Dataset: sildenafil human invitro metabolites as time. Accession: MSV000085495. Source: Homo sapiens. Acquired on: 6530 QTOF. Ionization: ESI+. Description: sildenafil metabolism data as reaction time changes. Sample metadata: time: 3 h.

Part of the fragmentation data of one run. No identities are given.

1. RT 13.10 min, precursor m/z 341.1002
101.050 [40]
112.108 [29]
123.037 [41]
137.060 [37]
150.923 [5]
166.020 [10]
186.114 [6]
190.900 [9]
202.912 [100]
216.926 [47]
229.103 [8]
326.212 [18]
326.267 [9]
333.243 [5]

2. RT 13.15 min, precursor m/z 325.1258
126.877 [69]
127.073 [100]
146.943 [16]
150.904 [20]
160.914 [18]
162.877 [43]
186.917 [17]
194.873 [29]
194.918 [30]
202.901 [28]
220.920 [18]
228.083 [19]
249.822 [19]
256.828 [16]

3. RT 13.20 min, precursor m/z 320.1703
100.047 [100]
132.908 [14]
138.961 [9]
140.966 [26]
151.900 [20]
152.895 [11]
158.102 [16]
159.895 [26]
163.096 [17]
184.898 [11]
202.899 [19]
216.865 [15]
220.931 [8]
240.835 [13]

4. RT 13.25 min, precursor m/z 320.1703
100.047 [100]
101.050 [15]
111.888 [5]
114.983 [8]
116.918 [6]
125.059 [18]
126.060 [20]
136.930 [8]
140.949 [6]
144.938 [16]
152.895 [12]
187.102 [12]
202.911 [45]
231.912 [5]

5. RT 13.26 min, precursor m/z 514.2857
100.046 [100]
100.117 [5]
151.098 [7]
171.091 [32]
240.086 [4]
297.191 [14]
302.776 [7]
360.828 [6]
364.805 [22]
368.840 [11]
390.981 [13]
402.875 [12]
404.818 [7]
436.831 [14]

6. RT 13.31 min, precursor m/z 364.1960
122.977 [48]
135.038 [15]
135.081 [50]
136.873 [36]
152.901 [27]
167.910 [18]
176.875 [25]
188.956 [15]
202.922 [23]
203.914 [44]
215.867 [17]
232.872 [100]
233.783 [17]
286.790 [39]

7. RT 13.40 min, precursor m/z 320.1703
100.047 [93]
101.049 [61]
107.079 [13]
123.034 [9]
125.059 [100]
134.984 [32]
160.872 [14]
186.906 [16]
188.902 [43]
188.936 [14]
195.026 [14]
199.929 [22]
202.910 [94]
203.238 [12]

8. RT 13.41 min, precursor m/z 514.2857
100.047 [100]
139.066 [3]
215.797 [6]
309.835 [7]
327.686 [3]
328.817 [5]
329.825 [7]
330.117 [11]
348.747 [24]
367.281 [4]
370.753 [31]
407.943 [3]
413.811 [6]
441.477 [3]

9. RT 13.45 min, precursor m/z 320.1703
100.047 [100]
101.072 [8]
112.898 [26]
125.061 [34]
128.870 [11]
140.955 [12]
156.059 [7]
160.908 [14]
177.077 [18]
182.911 [17]
202.911 [37]
218.028 [7]
252.780 [8]
255.919 [7]

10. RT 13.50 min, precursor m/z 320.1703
100.052 [100]
101.046 [18]
111.071 [30]
132.883 [19]
140.872 [46]
148.925 [74]
149.015 [33]
160.899 [16]
160.957 [31]
179.045 [17]
184.900 [39]
200.910 [26]
202.909 [44]
216.861 [20]

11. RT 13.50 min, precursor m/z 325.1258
105.032 [58]
112.113 [23]
122.939 [72]
135.042 [8]
151.919 [20]
152.901 [21]
198.917 [17]
202.910 [100]
205.851 [14]
215.951 [22]
220.921 [8]
249.077 [47]
264.877 [19]
267.837 [12]

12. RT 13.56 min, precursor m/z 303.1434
105.070 [20]
109.065 [56]
118.932 [32]
120.949 [100]
128.990 [12]
130.881 [26]
143.011 [11]
161.056 [18]
168.929 [11]
174.075 [14]
182.909 [16]
184.905 [10]
198.928 [12]
208.938 [9]

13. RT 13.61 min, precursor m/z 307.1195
109.067 [51]
133.001 [41]
133.046 [29]
134.861 [39]
134.889 [41]
145.067 [42]
146.035 [37]
154.990 [100]
161.055 [32]
184.897 [45]
189.864 [31]
202.904 [97]
211.065 [29]
217.047 [49]

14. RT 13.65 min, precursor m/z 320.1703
100.047 [100]
101.051 [28]
125.061 [12]
128.039 [19]
140.956 [11]
162.900 [9]
163.140 [15]
165.905 [7]
172.973 [17]
184.895 [14]
186.851 [10]
201.940 [7]
202.907 [18]
220.919 [17]

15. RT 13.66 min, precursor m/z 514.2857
100.048 [100]
100.111 [6]
117.060 [9]
120.040 [41]
171.062 [32]
171.167 [7]
183.053 [21]
242.055 [10]
271.829 [18]
271.858 [14]
273.151 [6]
281.118 [13]
405.725 [7]
419.104 [13]

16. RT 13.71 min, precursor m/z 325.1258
119.024 [15]
121.096 [25]
123.126 [14]
129.971 [11]
152.907 [16]
172.855 [9]
202.899 [100]
220.918 [22]
223.074 [39]
249.085 [14]
262.889 [24]
284.053 [12]
291.127 [10]
295.809 [14]

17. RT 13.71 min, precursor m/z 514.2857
100.047 [92]
100.117 [6]
117.056 [100]
117.091 [24]
159.079 [30]
173.186 [20]
186.084 [10]
263.078 [10]
268.985 [9]
294.367 [7]
300.792 [10]
316.850 [9]
377.789 [10]
394.744 [25]

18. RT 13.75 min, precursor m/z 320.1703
100.047 [84]
100.945 [10]
108.089 [10]
124.871 [22]
144.011 [63]
145.082 [28]
146.979 [20]
155.888 [14]
188.139 [6]
188.899 [24]
189.993 [7]
192.122 [18]
202.902 [100]
234.868 [5]

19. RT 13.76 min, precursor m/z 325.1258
102.047 [70]
163.000 [52]
184.069 [32]
200.940 [52]
202.905 [100]
217.022 [54]
220.918 [83]
222.077 [84]
223.078 [87]
238.863 [45]
250.080 [96]
260.034 [28]
284.124 [40]
291.110 [68]

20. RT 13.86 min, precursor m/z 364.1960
100.043 [12]
125.939 [60]
134.894 [50]
150.915 [22]
170.906 [21]
176.886 [37]
180.857 [36]
191.078 [14]
201.890 [19]
214.856 [100]
215.873 [20]
225.904 [31]
230.868 [28]
246.883 [22]

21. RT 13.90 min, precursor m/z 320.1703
100.047 [100]
100.933 [12]
101.048 [29]
103.952 [37]
147.093 [12]
156.956 [26]
170.892 [32]
171.062 [26]
184.894 [20]
188.901 [16]
199.928 [10]
202.906 [78]
215.035 [15]
234.877 [22]

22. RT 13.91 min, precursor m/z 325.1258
101.031 [36]
102.048 [54]
129.059 [49]
130.035 [45]
169.898 [46]
177.017 [32]
202.912 [74]
208.053 [50]
220.911 [45]
223.072 [60]
249.082 [37]
250.076 [32]
257.000 [29]
291.118 [100]

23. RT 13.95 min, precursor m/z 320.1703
100.050 [65]
101.025 [15]
101.049 [51]
107.055 [17]
125.055 [78]
134.891 [8]
172.065 [14]
197.936 [29]
197.968 [12]
200.912 [45]
202.907 [100]
203.225 [23]
214.853 [28]
220.905 [9]

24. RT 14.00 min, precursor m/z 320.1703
100.048 [100]
101.850 [5]
111.889 [8]
125.050 [7]
128.968 [5]
144.917 [7]
156.902 [17]
159.888 [7]
168.907 [5]
184.902 [6]
195.080 [8]
200.919 [15]
202.906 [28]
218.896 [5]

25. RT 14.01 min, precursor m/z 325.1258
137.015 [41]
163.014 [100]
182.051 [84]
184.062 [57]
209.071 [42]
218.827 [36]
223.079 [50]
232.858 [33]
242.015 [36]
249.077 [47]
263.097 [50]
289.052 [69]
290.109 [35]
291.112 [35]

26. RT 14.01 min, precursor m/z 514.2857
100.048 [100]
117.058 [10]
120.085 [27]
129.104 [12]
129.883 [9]
136.059 [31]
161.100 [15]
252.895 [11]
310.886 [15]
316.374 [10]
338.291 [11]
342.818 [48]
381.980 [21]
404.793 [14]

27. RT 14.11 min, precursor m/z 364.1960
100.044 [100]
141.124 [22]
157.951 [56]
174.864 [18]
189.033 [22]
190.856 [31]
202.894 [35]
216.915 [41]
220.869 [18]
220.907 [38]
231.111 [24]
240.850 [33]
241.852 [17]
276.827 [64]

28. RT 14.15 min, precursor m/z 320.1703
100.047 [36]
106.949 [51]
116.905 [7]
125.058 [50]
128.933 [53]
142.905 [24]
164.910 [34]
179.895 [6]
188.921 [8]
198.885 [6]
215.137 [33]
246.815 [16]
300.222 [100]
300.355 [9]

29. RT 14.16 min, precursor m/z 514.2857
100.046 [14]
103.035 [7]
117.054 [11]
122.053 [4]
197.820 [14]
199.034 [15]
265.075 [21]
297.023 [13]
324.079 [6]
336.879 [7]
341.146 [23]
476.513 [100]
476.762 [33]
477.109 [5]

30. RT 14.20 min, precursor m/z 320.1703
100.047 [100]
102.024 [6]
108.088 [12]
110.071 [20]
118.083 [22]
133.102 [18]
143.082 [16]
152.910 [11]
166.947 [9]
186.912 [5]
202.906 [17]
212.962 [8]
240.819 [6]
276.827 [11]

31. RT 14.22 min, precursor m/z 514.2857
100.052 [45]
117.051 [100]
133.080 [65]
138.068 [27]
161.085 [34]
231.133 [13]
234.908 [25]
256.842 [13]
278.809 [12]
305.819 [20]
339.088 [9]
339.152 [6]
387.091 [5]
495.128 [5]

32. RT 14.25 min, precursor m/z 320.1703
100.048 [100]
101.042 [4]
102.042 [25]
110.057 [23]
125.060 [40]
130.922 [33]
134.889 [14]
140.908 [12]
148.886 [4]
202.908 [90]
220.912 [24]
227.060 [14]
244.871 [30]
266.823 [10]

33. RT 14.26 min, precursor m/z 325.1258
115.037 [53]
121.087 [60]
133.972 [59]
157.098 [24]
176.892 [19]
178.898 [31]
192.883 [17]
202.911 [27]
204.904 [22]
212.020 [32]
220.916 [35]
291.112 [100]
292.162 [40]
292.201 [27]

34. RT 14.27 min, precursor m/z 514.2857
100.049 [100]
110.086 [18]
128.092 [32]
129.105 [36]
129.138 [11]
136.065 [40]
139.017 [10]
249.870 [18]
279.789 [17]
330.151 [26]
332.159 [17]
354.765 [15]
380.857 [18]
396.803 [25]

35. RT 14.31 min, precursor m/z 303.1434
100.921 [50]
109.086 [45]
114.872 [16]
122.944 [70]
133.063 [100]
134.964 [34]
136.939 [13]
143.009 [47]
155.009 [33]
169.862 [56]
174.024 [16]
174.944 [64]
194.877 [33]
217.041 [53]

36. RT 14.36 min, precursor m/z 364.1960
133.990 [6]
144.994 [24]
149.094 [23]
178.863 [27]
180.857 [6]
182.938 [15]
199.927 [7]
214.859 [35]
216.069 [68]
216.122 [14]
216.185 [8]
236.842 [100]
249.906 [7]
258.880 [39]

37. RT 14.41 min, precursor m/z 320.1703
100.047 [100]
125.057 [45]
128.940 [29]
129.945 [22]
140.951 [12]
152.904 [21]
180.966 [12]
187.077 [58]
190.159 [34]
198.892 [19]
202.908 [55]
214.857 [16]
217.039 [28]
220.925 [13]

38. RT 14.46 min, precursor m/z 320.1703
100.046 [100]
100.125 [4]
101.062 [66]
103.025 [8]
125.010 [10]
125.055 [57]
131.049 [13]
177.036 [17]
202.918 [39]
212.858 [31]
215.876 [5]
220.924 [7]
238.106 [6]
287.682 [4]

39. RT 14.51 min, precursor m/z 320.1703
100.046 [100]
114.928 [5]
114.965 [11]
118.912 [29]
122.943 [11]
125.059 [22]
168.072 [10]
176.900 [7]
191.039 [8]
198.878 [13]
202.908 [18]
204.199 [5]
232.856 [10]
298.310 [4]

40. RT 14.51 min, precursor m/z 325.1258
117.064 [39]
121.975 [11]
129.065 [16]
140.912 [45]
149.814 [11]
184.903 [15]
187.866 [25]
198.904 [17]
202.906 [100]
215.106 [9]
220.874 [12]
232.863 [22]
232.897 [15]
268.074 [8]

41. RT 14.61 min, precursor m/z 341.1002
112.902 [7]
123.027 [22]
162.902 [22]
164.872 [20]
187.868 [8]
194.924 [7]
202.913 [100]
204.903 [39]
206.894 [14]
207.114 [11]
220.910 [84]
220.982 [9]
253.051 [22]
262.777 [43]

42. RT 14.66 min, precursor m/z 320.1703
100.053 [32]
100.116 [12]
101.048 [32]
111.988 [13]
125.063 [14]
125.090 [8]
126.061 [64]
131.082 [11]
140.924 [60]
153.902 [9]
159.893 [18]
198.850 [14]
202.906 [100]
215.881 [17]

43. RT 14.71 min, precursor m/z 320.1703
100.050 [100]
101.065 [8]
101.961 [6]
102.092 [8]
108.960 [5]
158.898 [12]
166.071 [6]
180.892 [8]
186.913 [7]
195.866 [5]
202.905 [25]
211.855 [5]
242.892 [9]
256.821 [6]

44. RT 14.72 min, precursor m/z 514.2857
100.047 [97]
117.052 [16]
130.079 [100]
130.149 [8]
149.036 [36]
170.031 [6]
178.126 [26]
209.054 [6]
251.894 [6]
262.882 [37]
279.776 [7]
319.776 [23]
361.779 [42]
367.809 [13]

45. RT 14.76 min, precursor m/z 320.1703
100.047 [100]
100.986 [5]
122.951 [10]
125.062 [7]
130.876 [8]
132.915 [12]
158.906 [14]
162.066 [9]
164.820 [6]
172.874 [11]
197.000 [19]
202.910 [49]
202.951 [8]
260.904 [6]

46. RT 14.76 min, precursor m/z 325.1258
109.970 [13]
120.084 [22]
137.033 [20]
154.081 [10]
160.962 [34]
171.866 [55]
189.845 [14]
189.949 [19]
192.884 [22]
202.908 [100]
203.848 [12]
203.881 [18]
218.951 [18]
220.908 [15]

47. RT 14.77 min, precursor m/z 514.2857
100.045 [100]
101.057 [46]
120.079 [39]
175.055 [31]
205.082 [18]
220.878 [21]
255.211 [44]
272.901 [12]
279.023 [16]
293.109 [23]
300.893 [13]
308.876 [19]
379.180 [13]
498.195 [23]

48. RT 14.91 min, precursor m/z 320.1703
100.046 [100]
128.058 [14]
128.866 [21]
152.911 [7]
159.904 [16]
186.905 [18]
190.854 [14]
191.118 [20]
203.028 [16]
210.234 [9]
220.923 [7]
232.045 [12]
232.086 [8]
264.097 [7]

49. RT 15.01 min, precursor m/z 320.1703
100.047 [100]
105.074 [7]
123.027 [6]
124.873 [11]
124.934 [4]
125.062 [7]
126.067 [17]
132.074 [10]
134.895 [8]
142.909 [15]
172.931 [26]
186.928 [15]
202.910 [35]
245.907 [4]

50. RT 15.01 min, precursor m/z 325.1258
107.952 [20]
134.048 [29]
172.089 [27]
172.855 [22]
173.069 [47]
176.886 [34]
190.847 [21]
192.838 [35]
198.117 [44]
204.910 [33]
212.886 [28]
220.914 [100]
262.863 [45]
283.266 [45]

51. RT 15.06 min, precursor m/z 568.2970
100.046 [100]
111.051 [20]
143.068 [17]
171.067 [21]
201.093 [20]
204.095 [20]
220.883 [11]
238.952 [20]
248.035 [28]
370.810 [42]
383.100 [34]
386.797 [49]
429.670 [23]
462.700 [12]

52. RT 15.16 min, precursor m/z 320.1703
100.010 [19]
100.049 [100]
110.972 [11]
115.040 [22]
116.871 [18]
129.071 [18]
130.922 [23]
137.072 [19]
138.958 [31]
159.902 [18]
202.911 [14]
215.867 [22]
219.057 [16]
308.760 [23]

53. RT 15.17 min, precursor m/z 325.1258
112.108 [38]
117.914 [14]
129.013 [47]
137.871 [13]
142.980 [9]
156.863 [25]
182.898 [17]
192.854 [10]
196.127 [32]
202.911 [100]
203.007 [9]
209.853 [73]
209.909 [10]
244.861 [74]

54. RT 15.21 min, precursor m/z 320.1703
100.049 [100]
101.045 [19]
102.984 [9]
112.921 [10]
125.054 [21]
128.940 [6]
153.191 [8]
156.962 [18]
160.883 [11]
188.901 [8]
198.856 [9]
200.913 [7]
202.909 [19]
214.853 [13]

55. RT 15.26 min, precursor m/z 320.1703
100.047 [100]
101.050 [22]
115.946 [7]
116.893 [14]
121.025 [29]
129.105 [6]
133.095 [21]
141.879 [10]
157.181 [5]
184.895 [28]
197.920 [18]
198.830 [8]
244.853 [33]
285.760 [7]

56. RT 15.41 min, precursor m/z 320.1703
100.046 [100]
113.974 [12]
128.058 [6]
128.946 [15]
130.070 [5]
138.930 [7]
143.031 [6]
168.940 [7]
172.832 [17]
184.889 [9]
202.910 [28]
214.860 [6]
217.044 [27]
222.105 [9]

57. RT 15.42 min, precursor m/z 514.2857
100.045 [100]
118.008 [33]
153.016 [26]
155.062 [14]
167.829 [10]
171.105 [19]
196.126 [14]
207.877 [20]
212.041 [18]
215.075 [12]
267.337 [12]
268.838 [17]
350.656 [76]
393.083 [19]

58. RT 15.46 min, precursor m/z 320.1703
100.048 [52]
103.995 [9]
112.992 [18]
114.873 [11]
114.951 [14]
123.091 [37]
125.060 [20]
128.993 [13]
140.954 [12]
160.969 [13]
171.062 [19]
182.906 [14]
202.908 [100]
220.922 [10]

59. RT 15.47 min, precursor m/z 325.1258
101.014 [31]
105.071 [57]
109.057 [42]
120.949 [37]
125.913 [26]
140.060 [20]
148.900 [50]
178.965 [21]
202.906 [100]
204.884 [35]
204.916 [15]
220.913 [69]
221.237 [16]
271.725 [39]

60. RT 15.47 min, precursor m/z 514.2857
100.045 [100]
100.103 [6]
137.017 [8]
161.074 [51]
213.123 [11]
266.255 [5]
311.672 [8]
334.870 [18]
336.236 [6]
344.145 [22]
356.914 [77]
357.048 [8]
441.295 [5]
448.249 [5]

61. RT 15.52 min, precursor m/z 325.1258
109.084 [48]
115.035 [19]
116.960 [12]
128.868 [36]
128.905 [9]
136.050 [100]
140.946 [8]
180.891 [24]
185.022 [12]
202.909 [80]
204.908 [8]
220.913 [10]
222.062 [30]
224.106 [54]

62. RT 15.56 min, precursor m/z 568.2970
100.048 [100]
142.048 [11]
147.942 [8]
154.045 [29]
170.113 [10]
171.063 [11]
180.073 [9]
269.063 [17]
317.188 [41]
317.273 [10]
373.119 [22]
480.298 [7]
484.431 [6]
551.335 [11]

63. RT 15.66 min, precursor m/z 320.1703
100.046 [100]
106.061 [8]
115.037 [11]
118.910 [28]
120.963 [6]
125.059 [8]
136.928 [8]
140.949 [8]
141.885 [12]
142.945 [11]
202.905 [21]
210.923 [10]
220.916 [12]
231.895 [7]

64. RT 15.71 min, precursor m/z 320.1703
100.047 [100]
114.889 [11]
125.062 [78]
128.937 [21]
143.069 [13]
168.943 [39]
175.105 [20]
188.928 [7]
200.920 [11]
202.901 [14]
205.854 [6]
220.919 [11]
228.847 [19]
231.998 [13]

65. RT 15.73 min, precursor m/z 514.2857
100.047 [100]
101.054 [9]
117.054 [25]
133.084 [16]
140.019 [9]
187.104 [27]
200.986 [9]
241.859 [7]
275.206 [8]
280.069 [8]
304.111 [6]
320.846 [15]
353.040 [6]
391.059 [8]

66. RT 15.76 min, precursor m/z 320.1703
100.051 [100]
101.053 [48]
112.903 [13]
122.968 [18]
125.058 [25]
128.934 [11]
141.069 [28]
161.058 [23]
172.086 [22]
197.071 [13]
202.906 [46]
212.118 [9]
220.913 [38]
233.774 [20]

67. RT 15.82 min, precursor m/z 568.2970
100.046 [100]
129.096 [12]
143.079 [28]
171.062 [15]
213.118 [16]
226.142 [5]
297.136 [17]
332.138 [7]
352.225 [5]
357.881 [6]
374.232 [10]
399.159 [11]
412.272 [5]
463.712 [10]

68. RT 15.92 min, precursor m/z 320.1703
100.043 [100]
101.007 [89]
101.956 [10]
111.867 [21]
117.060 [17]
121.950 [72]
124.995 [20]
125.059 [69]
126.074 [16]
138.923 [24]
144.934 [39]
188.898 [19]
202.908 [79]
205.186 [15]

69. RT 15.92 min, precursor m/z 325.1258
103.032 [10]
130.965 [63]
144.902 [37]
150.971 [12]
158.909 [13]
172.979 [19]
194.886 [15]
202.906 [100]
203.047 [6]
218.935 [7]
220.906 [45]
232.871 [17]
248.107 [23]
266.175 [11]

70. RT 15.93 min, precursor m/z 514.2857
100.045 [13]
117.051 [100]
118.060 [56]
161.075 [15]
173.083 [12]
177.073 [23]
196.054 [21]
209.086 [8]
233.930 [6]
252.050 [14]
267.071 [5]
338.822 [10]
359.172 [12]
404.049 [16]

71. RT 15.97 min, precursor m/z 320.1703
100.046 [100]
101.042 [10]
119.089 [34]
119.130 [6]
123.118 [4]
152.911 [15]
174.955 [4]
184.914 [5]
185.082 [4]
198.887 [7]
198.930 [15]
202.904 [18]
215.889 [6]
226.864 [4]

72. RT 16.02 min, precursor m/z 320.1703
100.045 [100]
101.051 [9]
103.055 [4]
114.871 [2]
114.946 [16]
114.974 [4]
125.057 [5]
152.069 [6]
154.897 [13]
167.031 [5]
171.061 [14]
184.914 [11]
202.905 [17]
245.224 [3]

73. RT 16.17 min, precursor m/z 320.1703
100.047 [100]
101.099 [6]
122.939 [9]
125.064 [12]
128.951 [7]
130.924 [14]
133.924 [12]
146.856 [20]
159.074 [13]
181.029 [10]
192.088 [8]
210.888 [14]
215.861 [24]
242.885 [9]

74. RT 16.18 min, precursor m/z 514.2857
100.042 [100]
101.047 [38]
117.052 [33]
133.082 [19]
171.092 [13]
172.074 [13]
181.126 [34]
187.084 [10]
191.068 [24]
236.868 [14]
256.872 [10]
296.808 [8]
308.899 [15]
422.133 [13]

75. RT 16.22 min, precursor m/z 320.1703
100.046 [100]
101.059 [44]
127.056 [54]
130.981 [66]
134.018 [21]
146.928 [11]
159.897 [20]
160.921 [11]
190.874 [13]
202.921 [14]
203.971 [19]
215.863 [17]
220.913 [41]
258.831 [15]

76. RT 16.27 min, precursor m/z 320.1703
100.047 [100]
100.072 [22]
101.046 [71]
102.951 [7]
126.044 [26]
140.952 [56]
143.077 [38]
144.908 [7]
152.871 [9]
152.905 [53]
156.046 [10]
171.058 [18]
173.076 [10]
196.942 [9]

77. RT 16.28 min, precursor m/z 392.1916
100.046 [42]
100.118 [5]
110.001 [5]
114.087 [40]
132.974 [12]
171.072 [16]
184.921 [23]
216.887 [44]
241.985 [4]
245.846 [5]
250.073 [4]
259.254 [8]
274.770 [5]
363.409 [100]

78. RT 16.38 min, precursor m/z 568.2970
100.044 [100]
109.061 [13]
139.072 [18]
171.025 [11]
191.066 [26]
205.006 [14]
207.103 [28]
262.153 [25]
290.853 [26]
290.954 [30]
291.002 [11]
299.038 [36]
534.150 [11]
556.070 [14]

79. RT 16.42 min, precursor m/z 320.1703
100.046 [100]
101.010 [6]
101.885 [8]
121.002 [13]
125.060 [67]
132.970 [9]
134.061 [13]
136.926 [17]
144.047 [7]
146.964 [24]
155.099 [9]
184.905 [26]
202.907 [59]
215.861 [27]

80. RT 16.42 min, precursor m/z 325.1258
107.077 [15]
123.094 [24]
128.954 [17]
129.069 [12]
130.070 [36]
132.955 [8]
160.984 [20]
174.885 [25]
174.924 [10]
184.896 [63]
202.906 [100]
206.808 [24]
220.048 [21]
244.874 [28]

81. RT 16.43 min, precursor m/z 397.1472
100.060 [6]
107.083 [8]
144.936 [100]
145.086 [6]
171.167 [5]
180.862 [16]
191.071 [65]
203.987 [9]
230.039 [18]
253.827 [9]
256.249 [5]
295.001 [6]
302.868 [8]
361.250 [7]

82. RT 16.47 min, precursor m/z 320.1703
100.045 [100]
134.115 [13]
134.890 [17]
150.950 [14]
156.885 [8]
186.904 [12]
193.093 [19]
202.909 [34]
214.018 [9]
215.177 [12]
220.908 [16]
223.880 [10]
244.877 [12]
315.062 [8]

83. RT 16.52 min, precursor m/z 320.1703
100.047 [100]
100.856 [5]
105.068 [6]
109.030 [6]
111.040 [16]
125.057 [9]
125.999 [7]
160.852 [5]
188.081 [8]
200.935 [13]
202.908 [45]
203.965 [10]
214.848 [16]
264.720 [11]

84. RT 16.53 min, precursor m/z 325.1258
101.021 [19]
152.143 [39]
159.918 [38]
176.119 [11]
202.904 [100]
204.882 [13]
215.867 [43]
220.064 [13]
227.067 [25]
232.863 [12]
234.078 [31]
238.071 [26]
242.855 [8]
247.077 [20]

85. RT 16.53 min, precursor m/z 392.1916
100.048 [100]
105.067 [18]
136.058 [16]
166.828 [5]
189.054 [9]
190.837 [4]
197.092 [33]
197.133 [9]
198.882 [14]
204.059 [11]
207.035 [8]
219.091 [14]
289.316 [5]
291.826 [11]

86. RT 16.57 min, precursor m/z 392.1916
100.046 [100]
101.048 [74]
134.034 [26]
134.108 [11]
154.084 [6]
180.074 [14]
185.870 [10]
190.839 [18]
201.094 [10]
219.062 [7]
240.836 [9]
244.878 [13]
269.806 [13]
350.229 [16]

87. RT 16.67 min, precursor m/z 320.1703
100.047 [100]
101.046 [15]
109.100 [16]
118.919 [30]
128.939 [35]
131.908 [22]
153.913 [47]
174.095 [14]
182.902 [26]
183.046 [25]
202.909 [42]
220.913 [18]
224.877 [13]
247.057 [19]

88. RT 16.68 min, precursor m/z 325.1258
103.050 [14]
109.045 [100]
110.045 [39]
111.957 [13]
141.914 [10]
164.100 [10]
178.074 [12]
184.899 [12]
192.886 [13]
200.910 [15]
202.908 [28]
221.075 [31]
232.851 [9]
247.080 [30]

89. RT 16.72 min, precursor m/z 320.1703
100.046 [100]
100.885 [6]
101.057 [13]
136.071 [20]
140.960 [6]
154.870 [9]
155.087 [7]
160.108 [16]
170.928 [7]
171.062 [6]
184.890 [10]
201.920 [8]
202.920 [15]
251.139 [8]

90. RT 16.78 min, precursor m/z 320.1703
100.044 [100]
101.045 [49]
125.059 [9]
128.938 [19]
137.017 [8]
146.106 [14]
147.082 [8]
159.883 [16]
196.914 [16]
197.852 [19]
197.893 [7]
220.917 [11]
276.131 [20]
277.806 [6]

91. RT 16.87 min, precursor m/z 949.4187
100.101 [5]
475.211 [100]
476.214 [32]
477.210 [11]
